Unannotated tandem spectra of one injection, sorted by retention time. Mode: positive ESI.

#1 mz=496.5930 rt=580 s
236.139 (12), 478.358 (100), 479.307 (34), 480.336 (5)

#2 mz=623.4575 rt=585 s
369.064 (14), 423.167 (67), 441.190 (18), 456.381 (21), 457.373 (13), 477.249 (24), 480.189 (11), 495.231 (22), 551.195 (41), 552.145 (11), 562.217 (16), 569.187 (33), 570.129 (13), 592.343 (12), 604.274 (25), 605.358 (17), 606.339 (21), 621.391 (100)

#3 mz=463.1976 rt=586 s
211.134 (6), 255.148 (37), 263.181 (14), 281.158 (37), 304.168 (8), 305.124 (100), 306.129 (16), 307.122 (6), 385.275 (8), 403.298 (16), 405.267 (17), 421.333 (15), 427.294 (10), 428.261 (8), 443.274 (11), 444.182 (5), 445.287 (45), 446.257 (12)

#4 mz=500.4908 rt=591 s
153.162 (7), 154.060 (39), 171.103 (55), 172.121 (4), 244.146 (7), 245.235 (4), 312.243 (6), 316.032 (3), 356.309 (6), 373.320 (5), 428.200 (4), 465.346 (4), 481.327 (15), 482.389 (100), 483.349 (89), 484.294 (28), 485.388 (3)

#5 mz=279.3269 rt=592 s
121.130 (23), 123.145 (48), 137.147 (39), 147.102 (24), 151.114 (42), 161.157 (23), 163.123 (26), 173.137 (34), 177.136 (33), 179.165 (23), 181.106 (27), 187.171 (41), 195.127 (28), 208.104 (31), 209.129 (41), 223.107 (26), 243.153 (100), 261.165 (75)

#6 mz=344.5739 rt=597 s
120.117 (100), 121.086 (5), 300.329 (76), 301.239 (14)

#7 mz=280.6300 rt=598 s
109.109 (27), 123.127 (12), 125.080 (26), 137.141 (16), 139.131 (8), 145.092 (7), 147.132 (6), 149.099 (7), 151.088 (14), 153.059 (19), 155.099 (16), 167.044 (30), 168.069 (100), 169.057 (11), 179.159 (5), 195.031 (8), 209.116 (8), 243.165 (8)

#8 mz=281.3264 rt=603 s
107.147 (12), 109.080 (12), 112.058 (15), 122.984 (62), 137.059 (11), 151.033 (17), 152.957 (11), 153.149 (19), 154.022 (19), 155.065 (46), 161.022 (14), 167.042 (25), 168.034 (100), 168.990 (21), 181.147 (12), 193.123 (11), 205.178 (12), 243.209 (31)

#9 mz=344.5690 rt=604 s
102.095 (61), 120.123 (91), 159.026 (11), 163.091 (25), 217.132 (11), 228.210 (15), 240.295 (25), 243.816 (10), 247.110 (17), 248.026 (9), 272.338 (11), 273.197 (10), 287.010 (11), 300.278 (100), 301.228 (25), 307.300 (15), 325.265 (23), 326.095 (16)

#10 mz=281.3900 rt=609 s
109.147 (26), 126.095 (18), 132.053 (15), 135.043 (35), 149.127 (13), 151.086 (17), 153.064 (12), 155.061 (13), 167.054 (31), 168.093 (100), 169.058 (36), 205.057 (17), 209.038 (17), 215.272 (14), 219.208 (13), 237.139 (56), 243.218 (17), 261.249 (15)

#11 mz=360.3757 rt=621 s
130.066 (4), 156.080 (4), 170.049 (3), 175.154 (12), 177.152 (8), 186.074 (7), 203.148 (3), 332.218 (32), 333.225 (5), 342.169 (100), 343.173 (19)

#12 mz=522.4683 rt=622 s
184.047 (97), 315.142 (10), 381.760 (12), 389.270 (28), 395.245 (9), 403.243 (19), 417.197 (27), 419.219 (16), 422.282 (8), 434.309 (21), 461.105 (18), 462.266 (9), 497.157 (14), 503.315 (25), 503.968 (15), 504.339 (100), 505.141 (22), 505.365 (28)

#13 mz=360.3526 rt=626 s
156.088 (4), 163.150 (3), 175.181 (12), 177.157 (11), 186.070 (4), 332.227 (38), 333.270 (5), 342.181 (100), 343.173 (12)

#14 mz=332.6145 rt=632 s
240.288 (100), 241.255 (12), 253.130 (5), 271.188 (13), 313.133 (6)

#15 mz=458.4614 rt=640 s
197.066 (4), 215.107 (3), 230.167 (4), 261.286 (3), 305.288 (8), 325.116 (4), 348.222 (6), 372.195 (4), 398.216 (100), 399.210 (21), 400.167 (11), 400.373 (3), 421.265 (7), 422.234 (6), 439.259 (15), 440.357 (8), 441.276 (9), 442.192 (4)

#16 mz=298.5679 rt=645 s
123.084 (10), 143.147 (6), 149.928 (10), 159.803 (4), 180.116 (6), 183.171 (42), 189.114 (10), 195.146 (4), 199.115 (4), 215.178 (6), 223.271 (4), 227.053 (5), 239.990 (5), 243.187 (21), 262.993 (7), 279.180 (100), 280.078 (25), 281.142 (5)

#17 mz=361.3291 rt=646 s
175.140 (4), 301.177 (100), 302.192 (12), 332.171 (7), 342.145 (24), 343.158 (4)

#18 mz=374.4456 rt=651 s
144.048 (5), 170.051 (6), 175.178 (18), 177.166 (5), 184.135 (6), 200.099 (8), 346.222 (33), 347.178 (5), 356.172 (100), 357.173 (24)

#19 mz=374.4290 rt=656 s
170.076 (7), 175.155 (17), 177.149 (6), 200.109 (7), 205.211 (4), 249.159 (11), 251.186 (5), 346.219 (27), 347.205 (6), 356.214 (100), 357.202 (25)

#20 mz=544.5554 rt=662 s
173.113 (5), 175.099 (8), 213.105 (4), 215.130 (3), 251.188 (5), 267.231 (4), 269.146 (8), 377.316 (100), 378.354 (27), 393.254 (19), 394.338 (6), 411.312 (19), 412.216 (7), 463.316 (5), 465.202 (4), 526.259 (4), 529.296 (3)

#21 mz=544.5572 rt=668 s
175.102 (14), 197.128 (6), 251.188 (7), 271.253 (8), 377.283 (100), 378.291 (18), 393.157 (8), 393.390 (8), 394.306 (7), 411.252 (25), 463.237 (16), 465.228 (8), 516.122 (7), 525.244 (10), 526.369 (15), 527.325 (19), 528.239 (12), 529.190 (13)

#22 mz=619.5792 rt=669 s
499.331 (100), 500.313 (31), 501.327 (4), 539.302 (13), 540.257 (4)

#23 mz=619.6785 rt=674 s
499.330 (100), 500.313 (25), 501.302 (3), 539.312 (19), 561.349 (13)

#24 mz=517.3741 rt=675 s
265.303 (26), 331.242 (23), 340.276 (46), 343.070 (31), 405.244 (73), 405.401 (25), 406.205 (23), 407.175 (25), 414.084 (26), 457.254 (35), 468.300 (54), 469.261 (42), 486.270 (35), 498.203 (100), 498.412 (23), 499.190 (74), 500.234 (96), 501.342 (45)

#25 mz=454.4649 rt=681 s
230.057 (14), 249.079 (11), 251.150 (9), 256.081 (5), 267.160 (6), 269.183 (17), 273.174 (14), 337.300 (5), 375.295 (34), 393.290 (100), 394.276 (10), 427.286 (5), 434.289 (6), 435.324 (11), 436.278 (56), 437.257 (24), 438.226 (10), 444.263 (5)

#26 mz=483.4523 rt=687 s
283.096 (7), 325.206 (4), 371.188 (6), 373.243 (4), 381.171 (4), 411.348 (4), 419.963 (4), 421.131 (3), 423.213 (19), 424.212 (5), 437.332 (6), 439.268 (6), 447.183 (6), 464.257 (10), 464.681 (3), 465.320 (100), 466.263 (30), 467.281 (11)

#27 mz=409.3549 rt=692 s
177.215 (12), 213.120 (7), 231.120 (11), 267.107 (6), 281.202 (11), 289.248 (7), 303.174 (8), 307.209 (9), 321.209 (13), 322.177 (6), 339.200 (12), 363.277 (8), 373.269 (33), 374.320 (12), 381.306 (11), 389.301 (10), 391.248 (100), 392.275 (20)

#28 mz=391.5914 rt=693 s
209.070 (8), 215.128 (10), 227.134 (15), 249.140 (10), 253.184 (11), 261.066 (8), 267.113 (14), 289.180 (14), 303.242 (30), 307.223 (12), 321.189 (47), 322.206 (16), 330.199 (10), 347.217 (8), 363.263 (8), 372.200 (11), 373.246 (100), 374.297 (35)

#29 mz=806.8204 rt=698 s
266.117 (11), 284.118 (4), 384.162 (84), 385.159 (17), 402.148 (4), 545.193 (34), 546.189 (8), 645.274 (100), 646.253 (35), 647.214 (5)

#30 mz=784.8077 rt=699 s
234.110 (13), 244.129 (53), 245.137 (11), 262.125 (100), 263.138 (13), 362.184 (14), 363.149 (3), 495.223 (6), 523.242 (26), 524.202 (5), 541.159 (16), 542.174 (4), 623.263 (10), 656.287 (4), 756.319 (8), 757.323 (4)

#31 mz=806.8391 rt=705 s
266.144 (12), 284.101 (6), 384.175 (87), 385.179 (22), 402.167 (6), 545.211 (36), 546.184 (13), 645.265 (100), 646.222 (32), 647.254 (5)

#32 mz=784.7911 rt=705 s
234.091 (11), 244.104 (43), 245.118 (13), 262.128 (100), 263.118 (9), 362.189 (9), 494.853 (4), 523.185 (29), 524.270 (5), 540.740 (6), 541.230 (14), 542.222 (4), 623.236 (12), 624.183 (3), 756.338 (4)

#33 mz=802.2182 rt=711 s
784.371 (100), 785.315 (57), 786.281 (9)

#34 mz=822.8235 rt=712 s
400.113 (42), 401.102 (13), 402.160 (5), 561.181 (53), 562.191 (14), 563.168 (10), 661.236 (100), 662.213 (30), 663.195 (13)

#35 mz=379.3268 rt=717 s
145.143 (31), 159.144 (19), 185.162 (16), 199.130 (32), 201.205 (17), 213.178 (17), 225.208 (16), 253.187 (100), 255.213 (20), 267.223 (17), 269.182 (15), 281.222 (19), 283.234 (18), 295.214 (75), 296.225 (19), 309.216 (87), 310.223 (19), 323.207 (17)

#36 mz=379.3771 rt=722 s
145.115 (26), 157.138 (16), 159.119 (22), 173.166 (21), 185.170 (22), 199.099 (24), 213.104 (18), 225.149 (21), 239.178 (21), 240.222 (17), 253.169 (100), 255.189 (24), 267.169 (20), 281.228 (26), 283.321 (19), 295.219 (78), 309.223 (84), 323.282 (18)

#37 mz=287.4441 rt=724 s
123.157 (17), 135.175 (8), 147.162 (9), 149.190 (9), 159.110 (7), 161.119 (20), 163.141 (12), 173.173 (8), 175.121 (48), 189.148 (18), 199.133 (9), 203.118 (31), 213.149 (13), 227.188 (7), 231.145 (10), 259.208 (7), 269.198 (100), 270.190 (21)

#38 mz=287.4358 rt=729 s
123.164 (19), 147.071 (8), 159.176 (7), 161.113 (25), 163.088 (9), 173.078 (10), 175.116 (50), 189.102 (13), 199.153 (12), 203.110 (25), 213.137 (16), 217.102 (8), 227.170 (8), 231.169 (7), 245.239 (7), 259.173 (7), 269.201 (100), 270.240 (14)

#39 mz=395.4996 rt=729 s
237.156 (6), 241.123 (8), 251.148 (29), 253.135 (8), 269.212 (36), 270.196 (8), 271.164 (6), 293.163 (27), 294.194 (10), 297.156 (6), 307.211 (17), 311.202 (100), 312.221 (23), 325.204 (14), 335.232 (7), 337.280 (7), 377.290 (79), 378.284 (25)

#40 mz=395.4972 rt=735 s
185.141 (8), 241.082 (6), 251.145 (26), 253.129 (10), 265.198 (9), 269.170 (30), 271.142 (13), 283.251 (9), 293.225 (34), 294.254 (8), 297.207 (6), 307.228 (20), 311.190 (82), 312.168 (11), 325.255 (22), 337.252 (8), 377.299 (100), 378.266 (21)

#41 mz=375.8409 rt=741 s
157.102 (14), 195.077 (5), 207.026 (5), 209.117 (9), 211.167 (6), 223.144 (24), 224.139 (7), 225.136 (6), 234.100 (5), 235.123 (13), 249.153 (100), 250.159 (34), 251.151 (71), 252.137 (11), 263.151 (8), 277.186 (16), 291.174 (14), 305.272 (12)

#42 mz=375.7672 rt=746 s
157.091 (9), 183.107 (8), 185.113 (5), 195.112 (9), 197.094 (10), 209.069 (8), 211.119 (8), 223.119 (19), 225.162 (27), 235.116 (9), 249.149 (100), 250.153 (46), 251.169 (42), 252.132 (11), 263.210 (8), 291.198 (6), 295.249 (5), 305.207 (15)

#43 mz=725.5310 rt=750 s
251.219 (5), 347.111 (7), 349.250 (5), 399.263 (6), 405.275 (12), 417.331 (12), 423.357 (9), 435.286 (100), 436.271 (32), 453.279 (60), 454.238 (11), 689.314 (8), 695.355 (8), 696.481 (7), 706.583 (5), 707.114 (5), 707.482 (18), 708.509 (8)

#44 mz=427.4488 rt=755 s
177.087 (8), 267.133 (8), 269.139 (8), 283.177 (8), 285.114 (17), 299.242 (10), 303.149 (15), 311.171 (8), 357.268 (11), 369.277 (27), 370.292 (8), 381.295 (17), 391.266 (31), 393.246 (7), 407.315 (26), 408.347 (22), 409.273 (100), 410.281 (19)

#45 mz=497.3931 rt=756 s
355.189 (6), 381.241 (5), 399.232 (7), 417.274 (5), 422.359 (5), 437.264 (5), 438.465 (7), 439.439 (5), 440.276 (6), 451.381 (6), 452.141 (7), 455.074 (12), 456.146 (6), 478.344 (15), 478.976 (11), 479.331 (100), 480.338 (32), 481.355 (21)

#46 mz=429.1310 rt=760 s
241.155 (21), 257.176 (5), 269.173 (8), 285.188 (19), 287.205 (43), 288.159 (5), 303.225 (9), 305.192 (12), 313.227 (5), 327.183 (6), 341.224 (4), 365.323 (13), 383.345 (35), 384.346 (9), 393.293 (22), 409.323 (5), 411.292 (100), 412.330 (15)

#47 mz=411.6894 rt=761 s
251.186 (5), 267.145 (9), 269.222 (10), 273.168 (8), 285.171 (6), 287.184 (9), 311.288 (6), 323.272 (8), 327.210 (5), 351.228 (5), 365.285 (18), 366.338 (7), 375.259 (10), 376.294 (5), 383.340 (7), 393.286 (100), 394.271 (24), 395.302 (9)

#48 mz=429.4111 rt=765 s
241.132 (7), 269.170 (6), 285.187 (8), 287.173 (39), 303.174 (7), 305.136 (10), 311.259 (6), 313.224 (4), 327.186 (5), 365.302 (7), 383.313 (27), 384.367 (6), 393.300 (18), 394.324 (7), 409.292 (7), 410.275 (9), 411.297 (100), 412.311 (18)

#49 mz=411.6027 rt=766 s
171.194 (7), 191.116 (7), 213.133 (6), 231.144 (8), 239.160 (8), 283.204 (14), 285.220 (12), 287.114 (9), 309.213 (10), 323.180 (9), 365.253 (10), 375.226 (8), 377.303 (9), 383.311 (9), 392.273 (11), 393.285 (100), 394.325 (24), 395.340 (63)

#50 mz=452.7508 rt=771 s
170.141 (4), 195.083 (4), 197.116 (3), 251.213 (4), 311.360 (7), 313.357 (100), 314.371 (17), 341.147 (4), 411.141 (5), 418.241 (4), 433.225 (4), 435.264 (8), 436.321 (6)

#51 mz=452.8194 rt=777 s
295.137 (42), 309.172 (89), 311.165 (17), 313.352 (31), 325.147 (58), 410.238 (25), 411.204 (100), 412.846 (11), 413.249 (83), 431.710 (23), 432.021 (17), 432.428 (22), 432.692 (18), 433.284 (12), 434.247 (10), 435.312 (23), 436.163 (10), 451.297 (11)

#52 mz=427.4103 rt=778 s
159.126 (4), 243.291 (6), 257.151 (4), 285.167 (6), 303.166 (4), 309.280 (4), 325.237 (5), 379.325 (8), 380.290 (5), 381.358 (8), 391.263 (23), 392.246 (4), 399.226 (5), 407.283 (5), 408.320 (10), 409.270 (100), 410.283 (14), 425.478 (6)

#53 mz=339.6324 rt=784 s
125.107 (4), 149.135 (4), 167.158 (3), 177.117 (3), 185.196 (4), 199.152 (5), 213.153 (5), 227.143 (6), 233.227 (4), 241.220 (11), 251.245 (3), 255.226 (9), 269.187 (5), 283.263 (5), 303.325 (31), 304.348 (6), 321.283 (100), 322.284 (14)

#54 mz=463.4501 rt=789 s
226.132 (3), 307.134 (5), 336.172 (4), 337.126 (6), 355.172 (100), 356.175 (21), 378.179 (4), 391.271 (3), 397.290 (3), 403.192 (9), 421.161 (5), 432.202 (4), 433.348 (6), 441.146 (4), 444.300 (12), 445.262 (12), 447.221 (7)

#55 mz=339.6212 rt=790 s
152.054 (9), 157.053 (8), 185.103 (11), 186.960 (8), 191.144 (11), 199.159 (13), 205.204 (11), 221.085 (11), 223.089 (16), 227.157 (21), 241.249 (17), 255.050 (23), 283.173 (23), 297.227 (8), 303.311 (65), 307.274 (11), 321.255 (100), 322.256 (9)

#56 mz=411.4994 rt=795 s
173.129 (9), 175.115 (7), 189.115 (3), 191.129 (21), 213.078 (6), 215.179 (10), 231.097 (7), 267.160 (7), 269.124 (6), 285.126 (4), 309.182 (4), 323.208 (7), 327.202 (3), 365.299 (3), 393.296 (100), 394.296 (33), 395.284 (5)

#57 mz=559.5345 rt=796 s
439.362 (100), 440.346 (23), 441.325 (4), 455.328 (3), 479.333 (31), 480.360 (5)

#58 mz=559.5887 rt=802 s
307.250 (9), 439.341 (100), 440.357 (26), 441.251 (9), 455.373 (7), 468.330 (6), 479.301 (41), 480.283 (6), 487.296 (12), 498.310 (10), 499.300 (10), 501.365 (8), 520.356 (6), 523.256 (7), 540.357 (15), 541.292 (15), 542.267 (20), 543.354 (11)

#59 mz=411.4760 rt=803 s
173.070 (17), 191.089 (23), 201.167 (6), 213.123 (10), 215.171 (10), 225.148 (7), 265.117 (7), 267.215 (21), 268.189 (7), 269.176 (12), 283.206 (8), 285.186 (17), 303.277 (7), 309.225 (9), 391.302 (49), 392.319 (23), 393.270 (100), 394.280 (27)

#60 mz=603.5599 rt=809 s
483.379 (100), 484.328 (24), 485.295 (6), 499.315 (4), 500.346 (4), 523.306 (19), 524.305 (6), 543.354 (4), 585.285 (5), 587.272 (3)

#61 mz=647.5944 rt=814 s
385.295 (4), 441.269 (11), 442.210 (3), 483.270 (3), 527.346 (100), 528.407 (26), 529.367 (4), 567.335 (9), 591.431 (4)

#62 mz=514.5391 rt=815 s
147.080 (3), 240.263 (27), 241.261 (3), 350.686 (4), 422.466 (100), 477.362 (4), 495.405 (4), 496.361 (8), 497.265 (4)

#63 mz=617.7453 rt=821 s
237.084 (51), 275.053 (33), 308.302 (58), 322.209 (32), 325.241 (39), 381.429 (34), 415.085 (36), 499.268 (76), 545.298 (39), 557.335 (68), 559.335 (42), 571.398 (42), 573.340 (100), 574.485 (33), 580.149 (85), 597.961 (39), 600.148 (37), 601.496 (49)

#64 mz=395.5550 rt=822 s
199.184 (7), 237.185 (7), 251.201 (33), 252.212 (7), 253.154 (9), 269.201 (43), 270.160 (9), 271.218 (8), 293.234 (37), 294.196 (7), 297.208 (9), 307.235 (18), 311.202 (100), 312.190 (25), 325.210 (11), 335.222 (7), 377.318 (90), 378.325 (27)

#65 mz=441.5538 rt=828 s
137.108 (9), 145.145 (13), 159.135 (20), 175.107 (11), 187.144 (11), 189.189 (20), 191.161 (16), 215.080 (25), 229.079 (10), 235.218 (13), 260.272 (12), 287.234 (16), 397.353 (14), 421.685 (9), 422.374 (9), 423.311 (100), 424.304 (38), 425.960 (9)

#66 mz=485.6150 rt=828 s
207.178 (47), 214.866 (46), 251.178 (67), 255.140 (100), 256.177 (57), 269.053 (37), 285.116 (33), 375.273 (38), 407.209 (57), 407.681 (31), 424.022 (34), 425.146 (44), 429.209 (41), 441.022 (56), 449.262 (35), 466.868 (43), 467.337 (61), 471.211 (37)

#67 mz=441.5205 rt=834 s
189.145 (18), 191.242 (16), 201.194 (10), 233.104 (12), 235.108 (25), 241.226 (11), 247.140 (11), 270.240 (11), 295.255 (11), 313.205 (12), 315.235 (15), 327.324 (11), 379.292 (13), 396.284 (15), 405.343 (34), 422.314 (44), 423.303 (100), 424.357 (54)

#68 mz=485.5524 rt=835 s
229.026 (23), 255.199 (22), 263.140 (27), 281.266 (24), 328.053 (29), 368.272 (23), 373.197 (27), 427.239 (24), 439.332 (29), 441.180 (28), 445.285 (50), 457.742 (35), 461.244 (23), 464.173 (32), 466.339 (96), 467.289 (100), 468.300 (38), 469.358 (68)

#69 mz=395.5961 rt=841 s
227.123 (8), 237.163 (8), 241.157 (8), 251.169 (14), 253.152 (7), 268.203 (8), 269.188 (36), 271.195 (16), 293.181 (35), 297.174 (10), 307.184 (22), 311.198 (73), 312.207 (12), 325.255 (28), 335.107 (7), 376.298 (16), 377.271 (100), 378.304 (14)

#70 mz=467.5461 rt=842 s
148.991 (7), 185.030 (8), 239.020 (9), 283.145 (7), 369.339 (8), 385.326 (7), 397.386 (8), 419.350 (15), 427.153 (11), 435.743 (8), 446.899 (7), 447.276 (12), 447.455 (8), 448.363 (100), 449.425 (27), 450.299 (7), 462.327 (14), 465.335 (14)

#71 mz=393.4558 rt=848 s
113.133 (9), 149.017 (100), 150.006 (18), 166.980 (18), 167.954 (4), 259.919 (11), 260.202 (7), 260.790 (12), 261.104 (4), 279.072 (41), 280.030 (6), 281.139 (50), 282.143 (6), 323.216 (5), 376.338 (4)

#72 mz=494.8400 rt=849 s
243.301 (7), 255.082 (9), 270.323 (100), 271.197 (10), 283.057 (13), 298.259 (11), 335.131 (10), 395.343 (13), 435.272 (7), 449.417 (7), 451.345 (8), 453.208 (8), 463.217 (11), 465.159 (10), 475.451 (7), 476.247 (11), 477.302 (11), 478.343 (15)

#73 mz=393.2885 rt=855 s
113.112 (19), 149.030 (100), 150.047 (19), 166.993 (12), 175.061 (8), 227.076 (6), 251.111 (14), 260.873 (6), 267.164 (14), 268.111 (17), 269.166 (9), 279.035 (43), 280.115 (10), 281.151 (51), 307.202 (6), 348.238 (7), 374.172 (6), 375.279 (15)

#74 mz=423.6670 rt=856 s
269.195 (13), 297.211 (64), 298.245 (26), 301.214 (12), 309.233 (63), 311.258 (56), 323.256 (18), 363.307 (13), 365.220 (36), 377.285 (21), 378.447 (13), 379.303 (14), 382.176 (32), 387.301 (12), 400.113 (17), 405.316 (100), 406.311 (43), 407.318 (31)

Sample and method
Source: Fungi
Instrument: amaZon X
Preparation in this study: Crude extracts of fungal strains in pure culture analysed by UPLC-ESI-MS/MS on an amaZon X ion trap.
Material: crude extract of pure fungal culture
Setting: root endosphere isolate
Method: UPLC-ESI-MS/MS, amaZon X
Data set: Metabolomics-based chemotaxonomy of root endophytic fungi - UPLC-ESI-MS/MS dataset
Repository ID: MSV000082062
